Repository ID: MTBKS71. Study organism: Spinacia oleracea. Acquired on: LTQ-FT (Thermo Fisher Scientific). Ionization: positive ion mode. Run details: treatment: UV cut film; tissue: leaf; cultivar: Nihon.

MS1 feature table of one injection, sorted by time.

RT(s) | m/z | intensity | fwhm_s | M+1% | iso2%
1188 | 691.069 | 4.4e4 | 23 | - | -
1188 | 614.287 | 4.3e4 | 13 | - | -
1188 | 552.861 | 4.0e4 | 15 | - | -
1188 | 789.788 | 3.9e4 | 18 | - | -
1188 | 394.903 | 3.8e4 | 15 | - | -
1188 | 1105.688 | 3.5e4 | 13 | - | -
1188 | 491.181 | 3.4e4 | 7 | 135 | -
1188 | 1382.092 | 3.3e4 | 15 | - | -
1190 | 789.209 | 7.2e6 | 9 | 31 | 8
1190 | 394.604 | 2.8e5 | 9 | - | -
1190 | 263.076 | 1.5e5 | 9 | - | -
1190 | 394.612 | 8.1e4 | 9 | - | -
1190 | 395.106 | 6.2e4 | 9 | - | -
1190 | 657.169 | 5.4e4 | 9 | - | -
1190 | 263.074 | 4.0e4 | 7 | - | -
1192 | 982.039 | 3.7e4 | 11 | - | -
1194 | 1000.374 | 8.5e5 | 7 | 178 | -
1194 | 1263.445 | 1.1e5 | 7 | 144 | -
1194 | 1263.109 | 1.0e5 | 5 | - | -
1194 | 500.352 | 7.7e4 | 9 | - | -
1194 | 500.519 | 6.0e4 | 6 | - | -
1194 | 691.052 | 3.9e4 | 15 | - | -
1194 | 460.719 | 3.5e4 | 17 | - | -
1196 | 235.181 | 1.4e5 | 21 | - | -
1196 | 614.267 | 3.4e4 | 24 | - | -
1198 | 1127.313 | 3.6e4 | 6 | 52 | -
1199 | 995.269 | 2.0e5 | 8 | 44 | 18
1203 | 387.202 | 6.5e4 | 8 | - | -
1203 | 494.218 | 3.4e4 | 12 | - | -
1206 | 1141.329 | 2.3e5 | 8 | 52 | 18
1206 | 706.364 | 7.3e4 | 15 | - | -
1206 | 647.584 | 6.7e4 | 15 | 82 | -
1206 | 706.729 | 6.5e4 | 17 | - | -
1206 | 706.910 | 3.6e4 | 15 | - | -
1208 | 777.101 | 9.4e4 | 13 | - | -
1208 | 706.546 | 8.8e4 | 15 | - | -
1208 | 777.201 | 8.0e4 | 15 | - | -
1208 | 777.301 | 6.9e4 | 13 | - | -
1208 | 647.668 | 6.1e4 | 19 | 66 | -
1208 | 706.820 | 3.7e4 | 15 | - | -
1209 | 706.455 | 7.6e4 | 17 | - | -
1209 | 776.899 | 5.5e4 | 17 | 77 | -
1209 | 706.273 | 3.8e4 | 17 | 22 | -
1209 | 863.221 | 3.7e4 | 15 | 97 | -
1211 | 777.000 | 7.5e4 | 17 | - | -
1211 | 706.638 | 7.4e4 | 17 | - | -
1211 | 647.835 | 6.9e4 | 17 | - | -
1211 | 776.800 | 3.5e4 | 13 | 14 | 25
1211 | 648.086 | 3.4e4 | 15 | - | -
1213 | 647.751 | 7.1e4 | 17 | - | -
1216 | 563.234 | 2.4e5 | 7 | 25 | -
1218 | 1009.286 | 4.0e4 | 7 | - | -
1220 | 1127.314 | 3.5e4 | 9 | 53 | -
1222 | 595.311 | 4.1e4 | 18 | 45 | -
1222 | 595.479 | 3.8e4 | 15 | - | -
1224 | 649.339 | 1.1e5 | 15 | - | -
1224 | 892.465 | 9.2e4 | 15 | 68 | -
1224 | 793.302 | 6.3e4 | 15 | 27 | 20
1224 | 906.635 | 5.9e4 | 7 | - | -
1224 | 906.385 | 5.7e4 | 7 | 93 | -
1224 | 906.131 | 3.3e4 | 9 | - | -
1225 | 714.373 | 2.1e5 | 13 | - | -
1225 | 714.273 | 1.9e5 | 15 | - | -
1225 | 714.173 | 1.7e5 | 13 | 54 | -
1225 | 649.522 | 1.4e5 | 15 | - | -
1225 | 649.430 | 1.3e5 | 15 | - | -
1225 | 649.613 | 1.3e5 | 15 | - | -
1225 | 892.591 | 1.2e5 | 15 | 5 | 11
1225 | 793.413 | 1.2e5 | 13 | 108 | -
1225 | 793.859 | 1.0e5 | 15 | - | -
1225 | 714.072 | 1.0e5 | 15 | 118 | -
1225 | 892.715 | 9.3e4 | 17 | - | -
1225 | 793.970 | 8.5e4 | 13 | - | -
1225 | 595.563 | 6.7e4 | 11 | - | -
1225 | 649.795 | 6.6e4 | 15 | 10 | -
1225 | 595.395 | 6.4e4 | 11 | - | -
1225 | 893.092 | 5.1e4 | 15 | - | -
1225 | 503.250 | 4.7e4 | 9 | - | -
1225 | 893.217 | 3.9e4 | 11 | - | -
1225 | 649.886 | 3.6e4 | 15 | 40 | -
1225 | 794.193 | 3.3e4 | 11 | 54 | -
1227 | 793.636 | 1.7e5 | 13 | - | -
1227 | 793.525 | 1.7e5 | 15 | - | -
1227 | 714.473 | 1.6e5 | 15 | - | -
1227 | 1020.101 | 5.2e4 | 11 | - | -
1227 | 595.646 | 4.8e4 | 13 | - | -
1227 | 1020.246 | 4.2e4 | 15 | - | -
1229 | 649.704 | 9.0e4 | 17 | - | -
1229 | 892.841 | 8.8e4 | 15 | - | -
1229 | 649.248 | 4.9e4 | 16 | - | -
1229 | 892.339 | 4.7e4 | 15 | 48 | -
1229 | 1171.340 | 3.8e4 | 7 | 54 | -
1231 | 714.774 | 4.9e4 | 15 | - | -
1231 | 1019.815 | 3.9e4 | 15 | - | -
1231 | 540.614 | 3.4e4 | 49 | 84 | -
1235 | 773.216 | 3.5e5 | 8 | 33 | -
1235 | 235.181 | 1.3e5 | 30 | - | -
1239 | 651.252 | 4.6e4 | 8 | 31 | -
1241 | 267.747 | 2.2e5 | 8 | - | -
1241 | 235.180 | 1.3e5 | 8 | - | -
1241 | 431.192 | 8.3e4 | 10 | 20 | -
1243 | 803.224 | 1.1e7 | 8 | 26 | 6
1243 | 267.748 | 3.2e5 | 8 | - | -
1243 | 401.612 | 2.8e5 | 8 | 40 | -
1243 | 401.619 | 1.5e5 | 8 | - | -
1243 | 671.184 | 1.1e5 | 8 | 31 | -
1243 | 593.246 | 8.6e4 | 10 | 32 | -
1243 | 610.273 | 4.2e4 | 10 | - | -
1243 | 268.083 | 4.0e4 | 8 | - | -
1243 | 691.083 | 3.5e4 | 10 | - | -
1243 | 614.298 | 3.4e4 | 10 | - | -
1245 | 1459.393 | 7.6e4 | 6 | 65 | -
1248 | 657.167 | 3.7e6 | 7 | 27 | 5
1248 | 328.583 | 1.2e5 | 7 | - | -
1248 | 1313.333 | 1.1e5 | 5 | - | -
1248 | 328.588 | 4.4e4 | 7 | - | -
1252 | 593.246 | 1.1e5 | 8 | 24 | -
1252 | 610.273 | 4.0e4 | 6 | 34 | -
1256 | 1047.335 | 6.1e4 | 13 | - | -
1256 | 1122.218 | 4.7e4 | 12 | - | -
1256 | 982.128 | 3.7e4 | 10 | - | -
1256 | 981.998 | 3.5e4 | 8 | - | -
1256 | 982.065 | 3.4e4 | 10 | - | -
1256 | 685.163 | 3.3e4 | 8 | - | -
1258 | 1009.285 | 3.7e5 | 8 | 46 | 14
1258 | 569.322 | 7.5e4 | 8 | - | -
1258 | 1047.470 | 4.8e4 | 10 | - | -
1258 | 1047.671 | 3.9e4 | 8 | - | -
1258 | 1047.538 | 3.6e4 | 10 | - | -
1264 | 607.203 | 1.5e5 | 9 | 33 | 6
1265 | 751.246 | 1.6e5 | 8 | 37 | -
1267 | 651.251 | 1.2e5 | 8 | 28 | -
1267 | 633.240 | 9.3e4 | 8 | 28 | -
1267 | 668.278 | 4.9e4 | 10 | 24 | -
1271 | 467.159 | 5.1e4 | 10 | - | -
1277 | 681.261 | 1.7e5 | 10 | 30 | 6
1277 | 519.208 | 6.1e4 | 10 | 30 | -
1277 | 698.288 | 4.7e4 | 10 | 30 | -
1277 | 412.218 | 3.2e4 | 10 | - | -
1280 | 743.168 | 3.6e4 | 8 | 29 | -
1283 | 935.246 | 7.0e5 | 8 | 40 | 12
1283 | 467.622 | 3.4e4 | 8 | - | -
1292 | 965.258 | 5.3e5 | 8 | 45 | 14
1292 | 425.093 | 3.2e4 | 10 | - | -
1296 | 633.241 | 6.8e4 | 10 | 33 | -
1298 | 403.216 | 6.5e4 | 8 | 43 | -
1298 | 811.920 | 3.4e4 | 68 | 15 | -
1300 | 935.245 | 1.3e6 | 8 | 37 | 10
1300 | 451.218 | 1.4e5 | 8 | 19 | -
1300 | 467.622 | 6.6e4 | 8 | 33 | -
1300 | 289.165 | 4.5e4 | 8 | - | -
1300 | 468.245 | 4.2e4 | 8 | - | -
1302 | 649.235 | 5.0e4 | 10 | 37 | -
1302 | 1201.386 | 4.7e4 | 8 | 61 | 20
1304 | 627.157 | 8.0e4 | 8 | 26 | -
1306 | 525.182 | 1.4e5 | 10 | 22 | -
1306 | 542.209 | 8.4e4 | 10 | 21 | -
1306 | 425.093 | 6.6e4 | 8 | 16 | -
1316 | 965.256 | 2.7e6 | 8 | 37 | 11
1316 | 482.627 | 1.5e5 | 8 | 31 | -
1316 | 235.181 | 1.4e5 | 11 | 16 | -
1318 | 837.248 | 1.3e5 | 9 | 43 | 8
1320 | 671.182 | 4.3e6 | 7 | 26 | 5
1320 | 969.431 | 2.0e5 | 7 | 66 | -
1320 | 335.591 | 1.6e5 | 7 | - | -
1320 | 969.181 | 1.3e5 | 7 | 133 | -
1320 | 1341.364 | 1.0e5 | 7 | 72 | -
1320 | 223.732 | 8.7e4 | 5 | - | -
1320 | 968.930 | 6.8e4 | 11 | - | -
1320 | 335.596 | 4.8e4 | 7 | - | -
1322 | 1319.416 | 4.9e4 | 7 | - | -
1324 | 958.679 | 1.2e5 | 8 | 58 | -
1324 | 958.428 | 1.1e5 | 8 | 115 | -
1324 | 593.246 | 6.2e4 | 9 | 23 | -
1324 | 958.178 | 5.4e4 | 8 | - | -
1324 | 473.203 | 5.1e4 | 10 | - | -
1324 | 649.217 | 3.5e4 | 10 | 31 | -
1325 | 649.235 | 9.0e5 | 10 | 28 | 6
1325 | 666.262 | 1.6e5 | 10 | 30 | -
1325 | 295.093 | 6.1e4 | 11 | - | -
1328 | 936.919 | 8.8e4 | 6 | 78 | -
1328 | 937.168 | 8.7e4 | 8 | - | -
1328 | 937.669 | 4.0e4 | 6 | - | -
1331 | 926.167 | 9.2e4 | 8 | 103 | -
1331 | 925.915 | 5.5e4 | 8 | 175 | -
1335 | 949.262 | 3.1e5 | 8 | 46 | 13
1335 | 235.181 | 1.2e5 | 10 | - | -
1337 | 1215.401 | 3.3e4 | 8 | 58 | -
1339 | 235.181 | 1.4e5 | 14 | 15 | -
1339 | 681.261 | 7.4e4 | 10 | 42 | -
1339 | 519.208 | 3.8e4 | 8 | - | -
1341 | 979.273 | 2.3e5 | 8 | 48 | 16
1341 | 481.317 | 1.9e5 | 8 | 22 | -
1341 | 445.296 | 7.2e4 | 8 | 22 | -
1341 | 1009.285 | 5.3e4 | 8 | 40 | -
1341 | 463.306 | 4.5e4 | 8 | - | -
1349 | 949.261 | 6.4e5 | 8 | 44 | 12
1353 | 810.416 | 2.2e5 | 223 | - | -
1354 | 757.184 | 7.4e4 | 8 | 33 | -
1356 | 1069.342 | 4.4e4 | 8 | 55 | 16
1360 | 979.271 | 2.1e6 | 8 | 42 | 12
1360 | 489.635 | 1.1e5 | 8 | 34 | -
1360 | 996.301 | 4.0e4 | 8 | 38 | -
1362 | 415.216 | 6.0e4 | 8 | - | -
1366 | 841.352 | 8.9e4 | 9 | 46 | -
1372 | 495.114 | 3.6e5 | 9 | 23 | 2
1373 | 415.216 | 3.4e4 | 9 | - | -
1375 | 803.204 | 5.8e5 | 11 | 39 | 10
1375 | 252.087 | 1.1e5 | 11 | 12 | -
1375 | 455.192 | 8.3e4 | 9 | 24 | 6
1379 | 457.208 | 1.2e5 | 10 | 28 | -
1379 | 965.259 | 5.4e4 | 10 | 48 | -
1389 | 833.214 | 1.3e6 | 8 | 33 | 8
1389 | 416.606 | 6.8e4 | 8 | 30 | -
1389 | 633.240 | 3.4e4 | 13 | 24 | -
1389 | 649.235 | 3.3e4 | 15 | 36 | -
1394 | 839.337 | 3.6e4 | 7 | - | -
1394 | 540.948 | 3.4e4 | 42 | - | -
1400 | 235.181 | 1.4e5 | 74 | 17 | -
1402 | 1281.578 | 5.4e5 | 8 | 63 | 24
1402 | 589.193 | 4.5e5 | 8 | 30 | 4
1402 | 1282.081 | 6.1e4 | 8 | - | -
1402 | 695.365 | 5.1e4 | 10 | 40 | -
1402 | 827.408 | 4.9e4 | 8 | 47 | -
1402 | 1298.607 | 4.7e4 | 10 | 46 | 21
1402 | 624.230 | 3.8e4 | 10 | 36 | -
1402 | 1135.521 | 3.4e4 | 12 | 60 | 20
1404 | 1149.536 | 1.2e5 | 8 | 56 | 26
1404 | 1083.358 | 7.5e4 | 8 | 51 | 21
1404 | 979.274 | 4.8e4 | 10 | 51 | -
1408 | 467.159 | 7.0e4 | 10 | 20 | -
1410 | 591.208 | 4.0e4 | 8 | 43 | -
1414 | 609.219 | 1.1e5 | 9 | 33 | 7
1414 | 377.042 | 3.3e4 | 345 | - | -
1416 | 810.918 | 1.9e5 | 767 | - | -
1419 | 609.282 | 2.8e5 | 228 | - | -
1425 | 592.204 | 3.6e4 | 9 | 31 | -
1427 | 431.192 | 2.4e5 | 9 | 23 | -
1427 | 448.218 | 6.1e4 | 11 | 26 | -
1427 | 269.139 | 3.4e4 | 9 | - | -
1428 | 861.377 | 6.8e4 | 9 | 44 | -
1430 | 473.202 | 1.2e5 | 9 | 22 | -
1430 | 490.229 | 4.6e4 | 9 | 20 | -
1432 | 1251.568 | 3.5e4 | 7 | 70 | 24
1434 | 291.098 | 6.9e4 | 9 | - | -
1437 | 235.181 | 1.4e5 | 37 | - | -
1441 | 817.220 | 5.1e5 | 9 | 40 | 10
1441 | 553.250 | 3.9e4 | 9 | 16 | -
1446 | 811.419 | 8.9e4 | 275 | - | -
1448 | 668.367 | 3.5e4 | 6 | - | -
1452 | 847.229 | 1.9e6 | 8 | 36 | 9
1452 | 423.614 | 8.8e4 | 8 | - | -
1452 | 609.220 | 4.0e4 | 10 | 30 | -
1456 | 817.221 | 2.1e5 | 10 | 39 | 11
1456 | 509.130 | 6.7e4 | 10 | 21 | -
1458 | 540.613 | 4.0e4 | 105 | 68 | -
1460 | 1118.727 | 4.4e4 | 144 | 81 | -
1462 | 235.181 | 1.4e5 | 42 | 16 | -
1462 | 693.278 | 5.7e4 | 9 | 54 | -
1462 | 509.093 | 4.4e4 | 11 | 26 | -
1465 | 592.204 | 6.3e4 | 7 | 29 | -
1469 | 697.293 | 1.7e5 | 7 | 33 | -
1469 | 366.176 | 8.4e4 | 7 | 15 | -
1469 | 331.139 | 5.0e4 | 9 | - | -
1469 | 704.241 | 4.5e4 | 9 | 32 | -
1469 | 687.214 | 3.6e4 | 9 | - | -
1471 | 495.187 | 5.2e4 | 9 | 30 | -
1477 | 1353.268 | 4.0e4 | 14 | 66 | 31
1479 | 694.163 | 1.5e5 | 13 | 31 | 7
1479 | 1015.201 | 9.9e4 | 12 | 51 | 20
1479 | 1032.228 | 9.6e4 | 13 | 53 | 20
1479 | 677.136 | 7.1e4 | 16 | 36 | 9
1479 | 823.173 | 6.0e4 | 13 | 45 | -
1479 | 485.109 | 5.7e4 | 11 | 27 | -
1479 | 947.347 | 3.9e4 | 24 | 47 | 19
1479 | 1370.293 | 3.6e4 | 12 | 60 | 27
1479 | 655.152 | 3.5e4 | 9 | - | -
1483 | 847.231 | 7.0e4 | 8 | 36 | -
1483 | 979.449 | 3.7e4 | 31 | 91 | -
1487 | 607.203 | 3.7e4 | 10 | 24 | -
1501 | 614.282 | 4.0e4 | 10 | - | -
1501 | 691.063 | 4.0e4 | 8 | - | -
1501 | 552.853 | 3.4e4 | 10 | - | -
1502 | 614.294 | 3.6e4 | 13 | - | -
1502 | 552.866 | 3.4e4 | 10 | - | -
1504 | 523.108 | 7.6e6 | 10 | 19 | 2
1504 | 1045.213 | 1.2e6 | 10 | 49 | 16
1504 | 261.554 | 2.5e5 | 10 | - | -
1504 | 174.372 | 2.0e5 | 10 | - | -
1504 | 261.557 | 9.5e4 | 10 | 16 | -
1504 | 522.603 | 4.2e4 | 10 | 14 | -
1506 | 691.083 | 3.6e4 | 19 | - | -
1507 | 552.858 | 3.4e4 | 8 | - | -
1509 | 1131.388 | 3.5e4 | 18 | 64 | 24
1512 | 679.299 | 3.3e4 | 8 | - | -
1518 | 811.919 | 3.5e4 | 42 | - | -
1532 | 755.335 | 4.4e4 | 8 | 41 | -
1533 | 679.298 | 4.1e5 | 8 | 34 | 7
1537 | 540.613 | 5.5e4 | 45 | 15 | -
1542 | 523.146 | 4.8e4 | 8 | 15 | -
1543 | 235.181 | 1.4e5 | 26 | 16 | -
1545 | 507.114 | 4.1e5 | 8 | 24 | 2
1551 | 572.265 | 3.6e4 | 8 | - | -
1554 | 1145.403 | 5.4e4 | 14 | 65 | 23
1554 | 691.056 | 3.4e4 | 13 | - | -
1554 | 614.269 | 3.3e4 | 10 | - | -
1556 | 537.124 | 4.6e6 | 10 | 20 | 2
1556 | 1073.242 | 1.1e6 | 9 | 49 | 16
1556 | 268.562 | 1.7e5 | 10 | - | -
1556 | 235.181 | 1.5e5 | 32 | 17 | -
1556 | 179.044 | 1.1e5 | 9 | - | -
1556 | 268.565 | 5.5e4 | 9 | 17 | -
1556 | 536.619 | 4.7e4 | 9 | - | -
1565 | 677.283 | 9.6e4 | 8 | 44 | -
1565 | 572.265 | 8.2e4 | 8 | 28 | -
1575 | 762.349 | 5.1e4 | 7 | 35 | -
1580 | 850.365 | 3.7e4 | 7 | 41 | -
1589 | 1397.626 | 8.8e4 | 7 | 72 | 28
1593 | 235.181 | 1.5e5 | 9 | 16 | -
1593 | 765.299 | 8.8e4 | 7 | 39 | -
1597 | 1265.583 | 6.4e4 | 7 | 78 | 25
1600 | 1118.726 | 4.9e4 | 147 | - | -
1602 | 609.146 | 5.0e4 | 9 | 22 | -
1602 | 811.920 | 3.7e4 | 116 | - | -
1619 | 1265.583 | 4.2e5 | 8 | 70 | 27
1619 | 1282.610 | 6.5e4 | 10 | 54 | 22
1619 | 1266.085 | 5.0e4 | 8 | 38 | -
1621 | 609.146 | 4.9e4 | 8 | 27 | -
1623 | 235.181 | 1.4e5 | 10 | - | -
1627 | 235.181 | 1.6e5 | 59 | - | -
1629 | 1133.541 | 2.0e5 | 9 | 64 | 21
1629 | 679.370 | 4.6e4 | 9 | 41 | -
1629 | 1150.568 | 4.6e4 | 9 | 58 | 27
1629 | 825.429 | 3.7e4 | 9 | 49 | 15
1634 | 1119.729 | 3.2e4 | 98 | - | -
1638 | 1367.616 | 5.2e4 | 9 | 69 | -
1645 | 932.498 | 9.0e4 | 16 | 8 | -
1645 | 932.354 | 6.8e4 | 16 | - | -
1647 | 932.211 | 4.5e4 | 14 | 51 | -
1647 | 933.070 | 3.9e4 | 12 | - | -
1647 | 1087.578 | 3.8e4 | 14 | 108 | -
1649 | 932.640 | 9.2e4 | 14 | - | -
1649 | 1235.574 | 7.0e4 | 9 | 59 | 25
1649 | 932.783 | 6.2e4 | 14 | - | -
1649 | 932.926 | 5.6e4 | 12 | - | -
1651 | 1088.243 | 3.3e4 | 14 | - | -
1657 | 260.546 | 1.2e5 | 7 | - | -
1659 | 521.093 | 3.1e6 | 10 | 20 | 2
1659 | 1041.181 | 5.6e5 | 10 | 48 | 18
1659 | 260.550 | 3.3e4 | 10 | 17 | -
1674 | 1235.573 | 1.2e5 | 9 | 70 | 23
1682 | 235.181 | 1.2e5 | 7 | 18 | -
1686 | 1103.531 | 5.2e4 | 9 | 61 | 19
1707 | 505.098 | 3.4e5 | 8 | 21 | 2
1710 | 1039.203 | 4.0e4 | 6 | 48 | -
1713 | 235.181 | 1.4e5 | 18 | - | -
1715 | 535.108 | 1.5e6 | 10 | 23 | 3
1715 | 1069.211 | 2.5e5 | 8 | 49 | 19
1715 | 267.554 | 5.1e4 | 9 | - | -
1715 | 823.377 | 4.4e4 | 20 | 45 | 15
1715 | 1143.386 | 3.3e4 | 12 | 70 | 19
1718 | 593.115 | 3.7e4 | 8 | 37 | -
1732 | 235.181 | 1.5e5 | 30 | 17 | -
1740 | 969.351 | 1.2e5 | 18 | - | -
1740 | 969.752 | 1.0e5 | 18 | - | -
1740 | 969.151 | 8.1e4 | 20 | 33 | -
1740 | 969.953 | 5.3e4 | 18 | - | -
1742 | 807.960 | 3.8e5 | 14 | 6 | -
1742 | 808.294 | 2.5e5 | 14 | - | -
1742 | 807.793 | 2.5e5 | 14 | 157 | -
1742 | 600.296 | 2.3e5 | 9 | 32 | 4
1742 | 808.629 | 1.1e5 | 14 | - | -
1742 | 969.552 | 1.1e5 | 18 | 10 | -
1742 | 807.626 | 1.1e5 | 14 | - | -
1742 | 968.950 | 4.2e4 | 14 | - | -
1744 | 810.918 | 2.5e5 | 970 | - | -
1748 | 1307.595 | 3.4e4 | 9 | 60 | -
1749 | 844.143 | 1.1e5 | 21 | 176 | -
1751 | 844.310 | 1.7e5 | 21 | 89 | -
1751 | 1013.173 | 6.3e4 | 18 | 16 | -
1751 | 1012.972 | 5.5e4 | 21 | 25 | -
1751 | 1013.373 | 4.9e4 | 19 | - | -
1751 | 1012.771 | 4.6e4 | 18 | 46 | -
1751 | 1013.573 | 3.5e4 | 21 | - | -
1753 | 843.976 | 4.8e4 | 21 | - | -
1763 | 235.181 | 1.5e5 | 21 | 15 | -
1773 | 607.131 | 3.4e4 | 9 | 38 | -
1776 | 811.419 | 1.1e5 | 714 | - | -
1794 | 235.181 | 1.3e5 | 12 | 18 | -
1794 | 669.146 | 1.0e5 | 9 | 33 | 6
1804 | 1044.967 | 4.5e4 | 17 | 26 | -
1806 | 1045.167 | 4.2e4 | 15 | 11 | -
1810 | 1045.368 | 3.7e4 | 19 | - | -
1811 | 699.157 | 5.0e5 | 10 | 35 | 7
1834 | 235.181 | 1.3e5 | 11 | 20 | -
1841 | 235.181 | 1.5e5 | 33 | 16 | -
1843 | 540.948 | 5.1e4 | 341 | 8 | -
1846 | 235.181 | 1.2e5 | 12 | - | -
1860 | 235.181 | 1.4e5 | 12 | - | -
1862 | 810.416 | 2.9e5 | 714 | - | -
